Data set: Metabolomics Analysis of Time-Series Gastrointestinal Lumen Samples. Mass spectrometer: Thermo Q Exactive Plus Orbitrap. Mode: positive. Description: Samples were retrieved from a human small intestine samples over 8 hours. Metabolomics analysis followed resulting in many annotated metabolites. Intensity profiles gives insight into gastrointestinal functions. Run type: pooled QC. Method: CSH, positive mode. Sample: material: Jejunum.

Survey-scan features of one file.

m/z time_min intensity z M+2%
558.2972 1.11 2.6e5 - -
640.3482 1.11 2.5e5 1 -
395.2783 1.11 2.3e5 - -
548.3452 1.11 1.6e5 - -
392.3022 1.11 3.2e5 1 -
347.2442 1.11 1.5e5 - -
364.2707 1.12 1.9e5 - -
376.2264 1.12 1.9e5 - -
478.2949 1.12 1.7e5 - -
285.1627 1.12 1.7e5 - -
331.1682 1.13 2.2e5 - -
330.2206 1.13 1.7e5 - -
279.2332 1.13 1.6e5 - -
313.1447 1.14 6.6e5 1 -
149.0239 1.14 6.0e5 1 -
335.1268 1.14 3.0e5 1 -
328.2859 1.15 5.0e5 1 -
224.2015 1.15 1.6e5 - -
353.2701 1.15 4.2e5 1 -
611.2892 1.15 2.7e5 1 -
436.3439 1.15 2.5e5 - -
159.0116 1.15 2.3e5 - -
242.2852 1.15 1.9e5 - -
634.3120 1.15 1.5e5 - -
504.3080 1.16 9.0e5 1 -
485.2896 1.16 4.2e5 1 -
187.0624 1.16 2.7e5 - -
136.0829 1.16 1.9e5 - -
547.3511 1.16 1.7e5 - -
297.2048 1.16 1.6e5 - -
318.3017 1.17 6.0e5 1 -
724.4509 1.17 3.4e5 1 -
214.0809 1.18 5.9e5 - -
537.3053 1.18 3.3e5 - -
508.3422 1.18 2.5e5 1 -
467.2790 1.18 2.0e5 - -
763.3454 1.18 1.7e5 - -
1220.7104 1.18 5.5e5 1 21
393.2627 1.18 5.1e5 1 -
340.2858 1.18 4.8e5 1 -
